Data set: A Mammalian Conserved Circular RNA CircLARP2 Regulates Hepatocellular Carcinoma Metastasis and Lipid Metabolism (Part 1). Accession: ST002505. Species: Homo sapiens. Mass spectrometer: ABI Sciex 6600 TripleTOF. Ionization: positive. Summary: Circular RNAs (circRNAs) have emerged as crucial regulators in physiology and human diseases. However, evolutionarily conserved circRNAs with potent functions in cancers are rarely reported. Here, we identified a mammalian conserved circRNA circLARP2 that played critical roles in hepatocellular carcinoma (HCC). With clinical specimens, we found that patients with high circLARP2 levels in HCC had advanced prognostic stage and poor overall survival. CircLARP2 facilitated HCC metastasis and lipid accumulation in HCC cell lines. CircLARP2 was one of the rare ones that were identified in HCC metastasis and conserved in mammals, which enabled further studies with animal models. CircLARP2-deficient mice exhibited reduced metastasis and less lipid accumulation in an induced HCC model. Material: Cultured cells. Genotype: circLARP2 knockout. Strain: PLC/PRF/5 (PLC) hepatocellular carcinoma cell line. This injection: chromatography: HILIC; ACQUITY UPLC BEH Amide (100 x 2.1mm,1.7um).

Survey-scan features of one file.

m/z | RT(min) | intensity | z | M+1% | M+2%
1124.963 | 5.44 | 4.7e3 | 1 | 31 | -
1165.967 | 5.44 | 4.3e3 | - | - | -
572.957 | 5.44 | 3.0e3 | - | - | -
654.955 | 5.44 | 2.9e3 | - | - | -
160.033 | 5.44 | 2.6e3 | - | - | -
696.982 | 5.44 | 2.5e3 | - | - | -
657.980 | 5.44 | 2.4e3 | - | - | -
1125.474 | 5.44 | 2.3e3 | - | - | -
982.969 | 5.44 | 2.2e3 | - | - | -
1064.976 | 5.44 | 2.2e3 | - | - | -
661.969 | 5.45 | 1.6e4 | - | - | -
743.970 | 5.45 | 1.5e4 | 1 | 18 | -
472.993 | 5.45 | 7.8e3 | - | - | -
826.479 | 5.45 | 7.2e3 | - | - | -
744.473 | 5.45 | 5.8e3 | 2 | 46 | -
1083.961 | 5.45 | 4.9e3 | 2 | 77 | -
1042.967 | 5.45 | 4.8e3 | 1 | 34 | -
299.007 | 5.45 | 3.9e3 | - | - | -
539.470 | 5.45 | 3.5e3 | - | - | -
1046.957 | 5.45 | 3.3e3 | - | - | -
961.464 | 5.45 | 2.9e3 | - | - | -
777.989 | 5.45 | 2.9e3 | - | - | -
821.981 | 5.45 | 2.7e3 | - | - | -
572.062 | 5.45 | 2.7e3 | - | - | -
792.964 | 5.45 | 2.6e3 | - | - | -
1120.969 | 5.45 | 2.5e3 | - | - | -
956.964 | 5.45 | 2.4e3 | - | - | -
695.985 | 5.45 | 2.4e3 | - | - | -
1128.957 | 5.45 | 2.4e3 | - | - | -
862.979 | 5.45 | 2.3e3 | - | - | -
340.069 | 5.45 | 2.1e3 | - | - | -
972.942 | 5.46 | 9.2e3 | 1 | 24 | -
1001.962 | 5.46 | 8.3e3 | - | - | -
796.955 | 5.46 | 7.9e3 | 1 | 25 | -
919.959 | 5.46 | 7.8e3 | 1 | 28 | -
1054.942 | 5.46 | 7.3e3 | 1 | 31 | -
1136.948 | 5.46 | 6.8e3 | 1 | 36 | -
878.958 | 5.46 | 6.5e3 | - | - | -
703.471 | 5.46 | 6.4e3 | - | - | -
662.475 | 5.46 | 5.4e3 | - | - | -
